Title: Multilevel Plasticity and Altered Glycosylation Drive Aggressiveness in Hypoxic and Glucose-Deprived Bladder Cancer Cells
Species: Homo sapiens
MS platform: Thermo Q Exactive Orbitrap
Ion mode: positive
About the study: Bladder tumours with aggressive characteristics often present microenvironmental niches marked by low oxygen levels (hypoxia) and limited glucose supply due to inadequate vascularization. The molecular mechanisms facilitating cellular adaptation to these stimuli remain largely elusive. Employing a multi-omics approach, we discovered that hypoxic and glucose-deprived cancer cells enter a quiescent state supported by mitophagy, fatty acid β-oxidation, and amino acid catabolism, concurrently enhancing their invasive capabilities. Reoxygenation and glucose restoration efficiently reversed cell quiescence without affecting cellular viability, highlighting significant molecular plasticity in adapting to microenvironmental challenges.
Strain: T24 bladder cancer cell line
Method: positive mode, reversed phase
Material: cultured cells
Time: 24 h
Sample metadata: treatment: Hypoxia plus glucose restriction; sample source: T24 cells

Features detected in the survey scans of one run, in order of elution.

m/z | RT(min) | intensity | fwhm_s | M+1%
528.498 | 3.87 | 6.6e4 | 15 | -
135.979 | 3.89 | 1.8e5 | 29 | -
113.931 | 3.89 | 1.5e5 | 29 | -
249.185 | 3.89 | 6.3e4 | 9 | -
98.486 | 3.89 | 6.2e4 | 20 | -
125.991 | 3.91 | 6.7e4 | 18 | -
200.165 | 3.93 | 2.0e5 | 13 | -
297.925 | 3.93 | 1.6e5 | 175 | -
202.216 | 3.93 | 1.3e5 | 5 | -
208.955 | 3.93 | 7.8e4 | 38 | -
220.182 | 3.95 | 1.1e5 | 482 | -
153.998 | 3.95 | 6.3e4 | 10 | -
165.127 | 3.95 | 6.0e4 | 11 | -
222.146 | 3.98 | 1.7e5 | 13 | -
183.138 | 3.98 | 7.4e4 | 30 | -
183.985 | 4.00 | 1.5e5 | 248 | -
201.112 | 4.00 | 1.2e5 | 9 | -
113.970 | 4.00 | 1.1e5 | 34 | -
285.167 | 4.00 | 1.0e5 | 155 | -
181.159 | 4.00 | 7.9e4 | 14 | -
206.117 | 4.00 | 7.8e4 | 22 | -
331.895 | 4.00 | 7.2e4 | 13 | -
113.960 | 4.02 | 1.5e5 | 34 | -
156.994 | 4.02 | 5.9e4 | 19 | -
136.016 | 4.04 | 1.8e5 | 43 | -
218.139 | 4.04 | 1.5e5 | 9 | -
154.983 | 4.04 | 1.2e5 | 49 | -
110.016 | 4.04 | 6.7e4 | 23 | -
164.126 | 4.04 | 6.4e4 | 21 | -
288.906 | 4.04 | 6.0e4 | 6 | -
181.978 | 4.04 | 4.7e4 | 9 | -
255.939 | 4.06 | 1.7e5 | 206 | -
194.966 | 4.06 | 1.5e5 | 195 | -
155.000 | 4.06 | 8.1e4 | 30 | -
240.048 | 4.06 | 6.3e4 | 15 | -
296.971 | 4.06 | 5.8e4 | 25 | -
103.032 | 4.06 | 5.6e4 | 14 | -
180.027 | 4.06 | 5.5e4 | 11 | -
164.115 | 4.06 | 5.3e4 | 10 | -
528.498 | 4.10 | 8.3e4 | 21 | -
261.888 | 4.10 | 6.2e4 | 54 | -
253.063 | 4.12 | 1.9e5 | 9 | -
113.960 | 4.12 | 1.4e5 | 32 | -
141.051 | 4.12 | 1.2e5 | 393 | -
213.983 | 4.12 | 7.9e4 | 124 | -
182.977 | 4.12 | 7.0e4 | 24 | -
209.154 | 4.12 | 6.7e4 | 25 | -
128.514 | 4.12 | 6.4e4 | 25 | -
204.102 | 4.14 | 1.5e5 | 21 | -
99.045 | 4.14 | 6.6e4 | 14 | -
193.159 | 4.14 | 6.4e4 | 25 | -
153.054 | 4.14 | 5.4e4 | 19 | -
142.976 | 4.16 | 2.8e5 | 375 | -
204.138 | 4.16 | 2.2e5 | 11 | -
135.980 | 4.16 | 1.5e5 | 10 | -
113.932 | 4.16 | 1.3e5 | 10 | -
246.222 | 4.16 | 1.0e5 | 5 | -
211.169 | 4.16 | 6.6e4 | 6 | -
162.099 | 4.16 | 5.9e4 | 15 | -
149.030 | 4.16 | 5.4e4 | 10 | -
121.029 | 4.19 | 1.6e5 | 10 | -
115.958 | 4.19 | 7.6e4 | 56 | -
217.047 | 4.19 | 7.1e4 | 34 | -
125.991 | 4.19 | 6.6e4 | 28 | -
445.120 | 4.21 | 7.4e4 | 20 | -
129.053 | 4.21 | 5.8e4 | 10 | -
610.183 | 4.23 | 6.8e4 | 19 | -
177.091 | 4.23 | 6.7e4 | 11 | -
131.086 | 4.23 | 5.3e4 | 24 | -
285.894 | 4.25 | 1.1e5 | 228 | -
134.097 | 4.25 | 7.6e4 | 42 | -
182.994 | 4.25 | 6.7e4 | 11 | -
183.051 | 4.27 | 6.5e4 | 24 | -
234.956 | 4.27 | 6.0e4 | 19 | -
140.951 | 4.29 | 2.2e5 | 299 | -
154.984 | 4.29 | 1.2e5 | 25 | -
113.977 | 4.29 | 9.2e4 | 9 | -
126.024 | 4.29 | 6.4e4 | 24 | -
136.004 | 4.29 | 6.3e4 | 9 | -
191.104 | 4.31 | 1.1e5 | 27 | -
200.083 | 4.31 | 6.3e4 | 23 | -
93.070 | 4.31 | 6.1e4 | 16 | -
162.974 | 4.31 | 5.2e4 | 10 | -
186.222 | 4.33 | 1.0e5 | 13 | -
74.531 | 4.33 | 8.3e4 | 34 | -
143.045 | 4.33 | 7.2e4 | 8 | -
125.949 | 4.33 | 6.9e4 | 43 | -
98.487 | 4.33 | 6.5e4 | 15 | -
98.516 | 4.35 | 1.1e5 | 130 | -
125.991 | 4.35 | 7.2e4 | 15 | -
141.127 | 4.35 | 6.6e4 | 43 | -
281.094 | 4.35 | 6.4e4 | 20 | -
198.185 | 4.38 | 2.4e5 | 6 | -
182.599 | 4.38 | 2.4e5 | 6 | -
180.175 | 4.38 | 2.4e5 | 6 | -
323.164 | 4.38 | 2.2e5 | 6 | -
162.086 | 4.38 | 1.8e5 | 6 | -
208.169 | 4.38 | 1.7e5 | 6 | -
190.585 | 4.38 | 1.6e5 | 5 | -
298.110 | 4.38 | 1.2e5 | 5 | -
181.159 | 4.38 | 1.2e5 | 15 | -
227.164 | 4.38 | 8.8e4 | 5 | -
120.528 | 4.38 | 8.6e4 | 43 | -
281.165 | 4.38 | 6.9e4 | 11 | -
182.919 | 4.38 | 6.6e4 | 42 | -
162.949 | 4.38 | 5.2e4 | 6 | -
152.039 | 4.40 | 9.9e4 | 346 | -
109.990 | 4.40 | 9.8e4 | 69 | -
163.148 | 4.40 | 9.5e4 | 8 | -
412.246 | 4.40 | 8.1e4 | 5 | -
199.029 | 4.40 | 7.9e4 | 110 | -
123.055 | 4.40 | 6.8e4 | 37 | -
219.972 | 4.40 | 6.7e4 | 23 | -
169.086 | 4.40 | 6.6e4 | 21 | -
127.954 | 4.40 | 6.3e4 | 42 | -
153.055 | 4.40 | 5.9e4 | 10 | -
240.048 | 4.42 | 6.3e4 | 11 | -
326.920 | 4.44 | 1.1e5 | 260 | -
252.091 | 4.44 | 8.1e4 | 6 | -
155.001 | 4.44 | 7.9e4 | 13 | -
130.492 | 4.44 | 5.4e4 | 15 | -
115.958 | 4.46 | 8.1e4 | 13 | -
143.045 | 4.46 | 6.4e4 | 10 | -
71.953 | 4.46 | 4.9e4 | 6 | -
136.016 | 4.48 | 1.9e5 | 30 | -
113.960 | 4.48 | 1.5e5 | 27 | -
170.118 | 4.48 | 1.3e5 | 11 | -
101.985 | 4.48 | 8.4e4 | 80 | -
125.981 | 4.48 | 6.2e4 | 19 | -
128.514 | 4.48 | 5.4e4 | 13 | -
289.927 | 4.50 | 7.9e4 | 146 | -
182.977 | 4.50 | 7.5e4 | 58 | -
296.971 | 4.50 | 7.1e4 | 22 | -
110.025 | 4.50 | 6.2e4 | 51 | -
214.016 | 4.52 | 2.1e5 | 8 | -
192.175 | 4.52 | 1.1e5 | 8 | -
213.148 | 4.52 | 1.1e5 | 14 | -
190.126 | 4.52 | 1.1e5 | 10 | -
195.174 | 4.52 | 8.2e4 | 44 | -
138.063 | 4.52 | 6.7e4 | 38 | -
195.138 | 4.54 | 2.4e5 | 13 | -
230.175 | 4.54 | 8.3e4 | 6 | -
172.977 | 4.54 | 6.3e4 | 10 | -
71.941 | 4.54 | 5.3e4 | 8 | -
90.009 | 4.56 | 2.7e5 | 10 | -
197.154 | 4.56 | 1.0e5 | 83 | -
252.136 | 4.59 | 1.3e5 | 11 | -
258.897 | 4.59 | 8.8e4 | 201 | -
125.980 | 4.59 | 6.3e4 | 10 | -
149.953 | 4.59 | 5.8e4 | 21 | -
153.998 | 4.59 | 5.7e4 | 6 | -
103.956 | 4.59 | 5.0e4 | 5 | -
277.128 | 4.61 | 2.3e5 | 8 | -
165.983 | 4.61 | 2.1e5 | 262 | -
113.996 | 4.61 | 1.5e5 | 58 | -
157.049 | 4.61 | 9.9e4 | 5 | -
179.143 | 4.61 | 6.8e4 | 24 | -
183.051 | 4.61 | 6.8e4 | 15 | -
143.045 | 4.61 | 6.7e4 | 31 | -
183.138 | 4.61 | 6.1e4 | 21 | -
182.994 | 4.61 | 6.0e4 | 6 | -
217.047 | 4.61 | 5.8e4 | 10 | -
129.127 | 4.61 | 5.7e4 | 8 | -
98.539 | 4.61 | 5.6e4 | 15 | -
163.491 | 4.63 | 7.9e4 | 51 | -
148.475 | 4.63 | 7.8e4 | 52 | -
81.053 | 4.63 | 6.2e4 | 9 | -
110.105 | 4.63 | 6.1e4 | 18 | -
149.030 | 4.63 | 5.4e4 | 9 | -
192.976 | 4.63 | 5.3e4 | 19 | -
166.022 | 4.65 | 8.2e4 | 19 | -
83.038 | 4.67 | 1.6e5 | 375 | -
123.092 | 4.67 | 5.5e4 | 10 | -
272.920 | 4.69 | 1.1e5 | 122 | -
329.933 | 4.69 | 9.8e4 | 149 | -
158.986 | 4.69 | 5.7e4 | 9 | -
191.941 | 4.69 | 5.3e4 | 14 | -
197.001 | 4.71 | 2.5e5 | 255 | -
251.125 | 4.71 | 1.6e5 | 19 | -
243.922 | 4.71 | 1.1e5 | 288 | -
83.039 | 4.71 | 9.8e4 | 229 | -
215.125 | 4.71 | 7.8e4 | 15 | -
100.015 | 4.71 | 7.5e4 | 9 | -
190.122 | 4.71 | 6.5e4 | 23 | -
102.007 | 4.71 | 5.9e4 | 6 | -
161.050 | 4.73 | 2.1e5 | 155 | -
109.990 | 4.73 | 9.9e4 | 11 | -
281.094 | 4.73 | 6.7e4 | 6 | -
125.949 | 4.73 | 6.6e4 | 11 | -
199.029 | 4.73 | 6.6e4 | 13 | -
528.498 | 4.73 | 6.3e4 | 23 | -
142.994 | 4.73 | 5.9e4 | 6 | -
184.989 | 4.73 | 5.8e4 | 26 | -
113.971 | 4.75 | 1.3e5 | 11 | -
146.039 | 4.75 | 7.3e4 | 56 | -
610.183 | 4.75 | 6.4e4 | 40 | -
299.923 | 4.78 | 1.2e5 | 203 | -
74.033 | 4.78 | 7.1e4 | 48 | -
379.083 | 4.78 | 5.5e4 | 11 | -
173.929 | 4.78 | 5.2e4 | 6 | -
327.918 | 4.80 | 2.5e5 | 254 | -
141.037 | 4.80 | 9.3e4 | 432 | -
160.987 | 4.80 | 6.8e4 | 9 | -
136.065 | 4.82 | 1.7e5 | 8 | -
113.997 | 4.82 | 1.3e5 | 8 | -
113.961 | 4.82 | 1.2e5 | 23 | -
83.015 | 4.82 | 8.2e4 | 331 | -
83.518 | 4.84 | 1.2e5 | 240 | -
269.921 | 4.84 | 1.2e5 | 268 | -
156.011 | 4.84 | 1.0e5 | 309 | -
74.531 | 4.84 | 8.5e4 | 11 | -
302.914 | 4.84 | 8.1e4 | 106 | -
298.925 | 4.84 | 7.7e4 | 114 | -
295.968 | 4.84 | 7.4e4 | 80 | -
164.126 | 4.84 | 7.2e4 | 49 | -
162.099 | 4.84 | 5.9e4 | 27 | -
129.979 | 4.86 | 2.8e5 | 371 | -
178.991 | 4.86 | 1.7e5 | 268 | -
154.997 | 4.86 | 1.6e5 | 321 | -
296.965 | 4.86 | 1.5e5 | 237 | -
136.004 | 4.86 | 1.0e5 | 11 | -
113.951 | 4.86 | 8.1e4 | 10 | -
129.127 | 4.86 | 6.3e4 | 13 | -
149.030 | 4.86 | 5.3e4 | 10 | -
136.064 | 4.88 | 1.7e5 | 49 | -
110.051 | 4.88 | 8.6e4 | 173 | -
126.024 | 4.88 | 7.3e4 | 62 | -
221.944 | 4.88 | 7.1e4 | 23 | -
110.016 | 4.88 | 6.9e4 | 24 | -
183.051 | 4.88 | 6.4e4 | 37 | -
167.070 | 4.88 | 6.3e4 | 15 | -
98.539 | 4.88 | 5.7e4 | 23 | -
102.062 | 4.88 | 5.7e4 | 28 | -
109.076 | 4.88 | 5.5e4 | 19 | -
290.269 | 4.90 | 2.7e5 | 8 | -
113.960 | 4.90 | 1.4e5 | 78 | -
154.983 | 4.90 | 1.3e5 | 73 | -
155.042 | 4.90 | 1.3e5 | 114 | -
406.352 | 4.90 | 1.2e5 | 6 | -
210.185 | 4.90 | 8.1e4 | 8 | -
261.110 | 4.92 | 1.1e5 | 6 | -
137.000 | 4.94 | 9.6e4 | 130 | -
105.034 | 4.94 | 6.7e4 | 38 | -
309.948 | 4.94 | 5.7e4 | 15 | -
199.180 | 4.96 | 1.8e5 | 11 | -
168.124 | 4.96 | 6.2e4 | 16 | -
83.086 | 4.96 | 6.1e4 | 20 | -
164.107 | 4.96 | 5.8e4 | 30 | -
136.012 | 4.99 | 1.6e5 | 57 | -
167.143 | 4.99 | 1.0e5 | 153 | -
138.063 | 4.99 | 7.4e4 | 25 | -
134.097 | 4.99 | 6.2e4 | 21 | -
182.994 | 4.99 | 5.4e4 | 19 | -
267.079 | 5.01 | 1.8e5 | 8 | -
136.017 | 5.01 | 1.6e5 | 16 | -
182.999 | 5.01 | 8.5e4 | 32 | -
140.488 | 5.01 | 8.3e4 | 20 | -
125.949 | 5.01 | 6.7e4 | 137 | -
153.054 | 5.01 | 6.4e4 | 26 | -
124.076 | 5.01 | 5.6e4 | 13 | -
130.043 | 5.01 | 5.1e4 | 10 | -
136.031 | 5.03 | 2.3e5 | 42 | -
170.985 | 5.03 | 2.3e5 | 266 | -
224.012 | 5.03 | 1.3e5 | 240 | -
154.486 | 5.03 | 1.0e5 | 254 | -
185.154 | 5.03 | 9.1e4 | 435 | -
537.166 | 5.03 | 6.7e4 | 54 | -
249.185 | 5.03 | 6.4e4 | 28 | -
281.094 | 5.03 | 5.7e4 | 13 | -
113.969 | 5.05 | 2.1e5 | 29 | -
155.001 | 5.05 | 1.6e5 | 37 | -
84.012 | 5.05 | 9.0e4 | 371 | -
125.994 | 5.05 | 8.4e4 | 38 | -
401.874 | 5.05 | 7.9e4 | 120 | -
102.040 | 5.05 | 7.1e4 | 28 | -
146.961 | 5.05 | 6.7e4 | 8 | -
120.528 | 5.05 | 6.1e4 | 15 | -
143.049 | 5.07 | 1.5e5 | 39 | -
156.138 | 5.07 | 6.8e4 | 13 | -
281.165 | 5.07 | 6.4e4 | 11 | -
155.002 | 5.09 | 1.3e5 | 51 | -
417.846 | 5.09 | 1.3e5 | 154 | -
223.097 | 5.09 | 9.8e4 | 52 | -
190.159 | 5.09 | 7.4e4 | 25 | -
117.091 | 5.09 | 7.0e4 | 10 | -
191.941 | 5.09 | 6.9e4 | 13 | -
170.154 | 5.09 | 5.4e4 | 6 | -
102.029 | 5.09 | 5.2e4 | 10 | -
244.263 | 5.11 | 2.0e5 | 10 | -
155.987 | 5.11 | 1.4e5 | 234 | -
102.533 | 5.11 | 1.4e5 | 245 | -
104.009 | 5.11 | 7.6e4 | 91 | -
140.021 | 5.11 | 7.0e4 | 42 | -
111.541 | 5.11 | 6.9e4 | 25 | -
177.091 | 5.11 | 6.6e4 | 24 | -
115.968 | 5.11 | 5.7e4 | 18 | -
195.994 | 5.13 | 1.6e5 | 278 | -
233.967 | 5.13 | 9.4e4 | 196 | -
109.011 | 5.13 | 7.6e4 | 143 | -
153.998 | 5.13 | 6.5e4 | 28 | -
164.115 | 5.13 | 5.7e4 | 20 | -
113.971 | 5.15 | 1.2e5 | 29 | -
153.011 | 5.15 | 1.1e5 | 282 | -
182.971 | 5.15 | 6.9e4 | 33 | -
182.994 | 5.15 | 6.0e4 | 14 | -
131.086 | 5.15 | 5.8e4 | 15 | -
71.941 | 5.15 | 5.7e4 | 15 | -
145.985 | 5.15 | 4.9e4 | 14 | -
110.519 | 5.17 | 1.8e5 | 114 | -
113.932 | 5.17 | 1.4e5 | 104 | -
154.978 | 5.17 | 1.3e5 | 38 | -
223.988 | 5.17 | 1.2e5 | 300 | -
256.263 | 5.17 | 1.1e5 | 11 | -
166.991 | 5.17 | 1.1e5 | 257 | -
113.961 | 5.17 | 9.5e4 | 13 | -
127.982 | 5.17 | 8.0e4 | 191 | -
108.045 | 5.17 | 5.6e4 | 18 | -
113.970 | 5.20 | 1.8e5 | 10 | -
98.516 | 5.20 | 1.1e5 | 64 | -
110.027 | 5.20 | 7.6e4 | 9 | -
229.893 | 5.20 | 6.5e4 | 15 | -
149.953 | 5.20 | 5.8e4 | 15 | -
289.293 | 5.22 | 1.1e5 | 17 | -
237.185 | 5.22 | 8.3e4 | 46 | -
240.099 | 5.24 | 1.4e5 | 8 | -
184.073 | 5.24 | 1.0e5 | 6 | -
252.642 | 5.24 | 1.0e5 | 5 | -
281.592 | 5.24 | 7.4e4 | 6 | -
462.259 | 5.24 | 7.4e4 | 6 | -
200.083 | 5.26 | 7.9e4 | 42 | -
168.124 | 5.26 | 7.0e4 | 13 | -
211.169 | 5.28 | 1.6e5 | 15 | -
234.204 | 5.28 | 1.4e5 | 14 | -
249.939 | 5.28 | 1.1e5 | 187 | -
197.037 | 5.28 | 1.0e5 | 250 | -
181.159 | 5.28 | 6.3e4 | 32 | -
193.159 | 5.30 | 2.2e5 | 18 | -
214.253 | 5.30 | 1.5e5 | 11 | -
173.079 | 5.30 | 1.4e5 | 126 | -
175.148 | 5.30 | 1.0e5 | 18 | -
125.991 | 5.30 | 7.1e4 | 45 | -
170.118 | 5.30 | 6.4e4 | 23 | -
242.284 | 5.32 | 1.6e5 | 10 | -
181.122 | 5.32 | 1.4e5 | 28 | -
136.038 | 5.32 | 7.3e4 | 11 | -
136.016 | 5.34 | 1.7e5 | 78 | -
239.164 | 5.34 | 1.6e5 | 8 | -
214.040 | 5.34 | 7.7e4 | 76 | -
285.167 | 5.34 | 7.6e4 | 6 | -
74.531 | 5.34 | 6.4e4 | 34 | -
179.143 | 5.34 | 6.3e4 | 15 | -
105.493 | 5.37 | 9.8e4 | 230 | -
230.248 | 5.37 | 8.1e4 | 5 | -
125.979 | 5.39 | 7.5e4 | 45 | -
102.029 | 5.39 | 6.2e4 | 8 | -
136.013 | 5.41 | 1.9e5 | 37 | -
110.105 | 5.41 | 5.9e4 | 16 | -
99.045 | 5.41 | 5.8e4 | 14 | -
302.104 | 5.43 | 2.9e5 | 9 | 22
478.234 | 5.43 | 2.5e5 | 5 | -
317.579 | 5.43 | 2.3e5 | 9 | -
446.285 | 5.43 | 1.7e5 | 6 | -
269.134 | 5.43 | 1.5e5 | 8 | -
348.546 | 5.43 | 1.3e5 | 10 | -
298.104 | 5.43 | 1.3e5 | 9 | -
452.255 | 5.43 | 1.2e5 | 5 | -
297.564 | 5.43 | 1.2e5 | 8 | -
269.605 | 5.43 | 1.1e5 | 9 | -
624.153 | 5.43 | 1.1e5 | 9 | -
272.653 | 5.43 | 9.1e4 | 6 | -
280.642 | 5.43 | 9.0e4 | 8 | -
81.018 | 5.43 | 7.4e4 | 15 | -
126.005 | 5.43 | 7.1e4 | 29 | -
154.996 | 5.45 | 2.4e5 | 93 | -
288.628 | 5.45 | 2.4e5 | 9 | 36
466.738 | 5.45 | 2.4e5 | 6 | -
451.262 | 5.45 | 2.3e5 | 5 | 67
309.593 | 5.45 | 2.2e5 | 10 | -
539.205 | 5.45 | 1.8e5 | 10 | -
324.476 | 5.45 | 1.6e5 | 8 | -
312.029 | 5.45 | 1.4e5 | 9 | -
184.073 | 5.45 | 1.1e5 | 8 | -
247.103 | 5.45 | 1.1e5 | 9 | -
241.612 | 5.45 | 9.4e4 | 8 | -
289.079 | 5.45 | 9.2e4 | 9 | -
640.126 | 5.45 | 9.1e4 | 9 | -
340.559 | 5.45 | 8.9e4 | 8 | -
229.068 | 5.45 | 8.9e4 | 14 | -
484.240 | 5.45 | 8.5e4 | 6 | -
485.711 | 5.45 | 7.5e4 | 5 | -
183.174 | 5.45 | 6.9e4 | 8 | -
354.557 | 5.45 | 6.0e4 | 10 | -
557.191 | 5.45 | 5.8e4 | 5 | -
261.145 | 5.47 | 2.1e5 | 9 | -
317.080 | 5.47 | 1.1e5 | 8 | -
493.698 | 5.47 | 1.0e5 | 6 | -
253.139 | 5.47 | 8.7e4 | 9 | -
179.143 | 5.47 | 6.6e4 | 6 | -
164.115 | 5.47 | 6.2e4 | 27 | -
272.222 | 5.49 | 2.6e5 | 8 | -
